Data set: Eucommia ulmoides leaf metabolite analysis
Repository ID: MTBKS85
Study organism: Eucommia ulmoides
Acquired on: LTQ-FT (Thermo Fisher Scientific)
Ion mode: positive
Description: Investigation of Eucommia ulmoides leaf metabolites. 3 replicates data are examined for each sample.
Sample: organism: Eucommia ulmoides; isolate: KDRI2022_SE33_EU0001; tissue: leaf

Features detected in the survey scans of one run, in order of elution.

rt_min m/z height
31.68 527.228 5.0e4
31.68 252.632 4.5e4
31.68 1031.505 1.8e4
31.68 373.222 1.7e4
31.68 252.635 1.4e4
31.68 292.623 1.3e4
31.68 589.217 1.3e4
31.71 583.167 1.8e4
31.71 252.628 1.8e4
31.74 1121.411 2.7e4
31.74 280.607 1.6e4
31.77 503.249 7.0e4
31.77 280.604 4.6e4
31.77 525.231 4.3e4
31.77 377.042 3.5e4
31.77 280.599 3.1e4
31.77 1047.287 3.1e4
31.77 578.235 3.0e4
31.77 532.129 2.8e4
31.77 1025.305 2.5e4
31.77 520.276 2.1e4
31.77 561.218 1.9e4
31.77 449.108 1.7e4
31.77 583.181 1.7e4
31.77 293.055 1.4e4
31.80 487.079 3.3e4
31.80 487.069 3.2e4
31.80 951.159 2.2e4
31.80 951.123 1.8e4
31.80 236.184 1.7e4
31.80 232.547 1.6e4
31.80 232.551 1.5e4
31.84 951.182 7.4e4
31.84 303.050 3.0e4
31.84 991.343 1.6e4
31.84 716.124 1.5e4
31.87 484.077 3.2e4
31.87 293.055 2.9e4
31.87 929.200 2.2e4
31.87 1073.378 1.7e4
31.87 232.548 1.5e4
31.90 380.032 6.2e4
31.90 465.110 5.7e4
31.90 308.001 5.0e4
31.90 522.291 3.0e4
31.90 379.039 2.3e4
31.93 827.336 3.2e4
31.93 876.193 2.0e4
32.04 753.183 2.8e4
32.08 833.178 1.8e4
32.11 799.341 1.6e4
32.15 765.215 2.9e4
32.15 769.219 1.4e4
32.19 380.032 5.0e4
32.19 377.042 3.2e4
32.19 433.205 2.6e4
32.19 811.403 1.5e4
32.19 786.246 1.3e4
32.22 563.203 6.1e4
32.22 411.223 2.7e4
32.22 559.273 2.5e4
32.22 843.422 2.4e4
32.22 554.317 2.0e4
32.22 839.335 1.7e4
32.25 623.291 5.6e4
32.25 645.273 5.6e4
32.25 640.318 5.1e4
32.25 661.238 1.9e4
32.25 817.291 1.7e4
32.33 995.304 3.9e4
32.33 810.902 2.6e4
32.33 379.039 2.5e4
32.33 411.163 1.3e4
32.37 567.171 6.4e4
32.37 380.032 5.1e4
32.37 589.153 2.1e4
32.37 311.995 1.6e4
32.37 811.920 1.6e4
32.40 573.195 3.1e4
32.43 568.239 3.7e4
32.43 810.400 3.4e4
32.43 610.275 1.9e4
32.43 739.258 1.4e4
32.47 617.138 4.2e4
32.47 596.160 3.8e4
32.47 617.123 3.6e4
32.47 337.573 3.4e4
32.47 614.139 2.9e4
32.47 1211.307 2.7e4
32.47 1189.326 2.4e4
32.47 297.583 2.3e4
32.47 298.085 2.0e4
32.47 308.574 1.7e4
32.47 297.586 1.7e4
32.47 298.078 1.5e4
32.47 734.303 1.4e4
32.50 841.351 1.3e4
32.57 689.133 7.7e4
32.57 667.121 6.4e4
32.57 668.144 3.0e4
32.57 540.208 2.4e4
32.57 535.108 2.0e4
32.57 333.576 1.9e4
32.57 689.101 1.6e4
32.57 333.568 1.4e4
32.61 1152.451 4.3e4
32.61 769.132 2.7e4
32.61 791.130 2.5e4
32.61 769.108 2.1e4
32.61 540.613 1.4e4
32.65 1157.406 4.4e4
32.65 587.189 3.6e4
32.69 527.247 7.2e4
32.73 371.207 2.9e4
32.73 522.291 2.8e4
32.73 397.124 2.6e4
32.73 505.248 2.6e4
32.73 505.258 2.6e4
32.73 936.315 2.5e4
32.73 559.154 2.4e4
32.73 741.183 2.4e4
32.73 503.249 1.4e4
32.73 785.264 1.4e4
32.73 393.189 1.3e4
32.76 543.184 7.1e4
32.79 309.998 6.7e4
32.79 1093.282 5.5e4
32.79 1081.306 4.9e4
32.79 276.048 4.5e4
32.79 573.097 2.8e4
32.79 311.995 2.2e4
32.79 519.162 1.9e4
32.79 555.126 1.9e4
32.79 286.537 1.7e4
32.79 307.994 1.6e4
32.79 1071.270 1.4e4
32.81 275.555 6.9e4
32.81 380.032 6.6e4
32.81 308.001 5.3e4
32.81 376.029 4.8e4
32.81 1124.156 3.1e4
32.81 1104.211 2.8e4
32.81 315.542 2.7e4
32.81 846.130 2.7e4
32.81 379.039 2.7e4
32.81 1121.178 2.5e4
32.81 571.080 2.2e4
32.81 375.238 2.0e4
32.81 1140.152 2.0e4
32.81 574.067 1.8e4
32.81 1160.382 1.8e4
32.81 376.043 1.6e4
32.83 1126.192 1.8e4
32.83 552.072 1.7e4
32.83 1123.228 1.7e4
32.86 275.550 6.9e4
32.88 303.050 5.5e4
32.88 276.056 2.1e4
32.88 303.044 1.6e4
32.90 1395.219 1.7e4
32.92 1101.121 7.8e4
32.92 276.053 7.1e4
32.92 1102.176 2.7e4
32.92 286.537 2.2e4
32.92 539.539 1.5e4
32.95 1123.152 5.8e4
32.95 1123.101 5.2e4
32.95 845.126 4.1e4
32.95 1139.148 3.9e4
32.95 1120.174 3.3e4
32.95 1118.228 3.1e4
32.95 275.543 2.8e4
32.95 379.039 2.7e4
32.95 561.592 2.4e4
32.95 286.543 2.3e4
32.95 550.579 1.3e4
32.97 315.542 2.7e4
32.97 286.537 1.6e4
32.99 1159.378 2.7e4
33.02 380.032 5.1e4
33.02 286.544 1.8e4
33.04 589.050 1.5e4
33.09 435.092 1.8e4
33.12 669.239 1.8e4
33.15 667.151 2.8e4
33.15 485.144 2.4e4
33.15 608.198 2.2e4
33.15 428.256 1.4e4
33.18 603.206 2.7e4
33.18 433.192 2.6e4
33.18 411.222 1.5e4
33.20 380.032 4.9e4
33.20 428.237 3.5e4
33.20 598.250 3.0e4
33.20 411.223 3.0e4
33.20 838.466 2.6e4
33.20 843.421 2.5e4
33.20 433.200 2.0e4
33.20 495.175 1.6e4
33.23 377.042 3.9e4
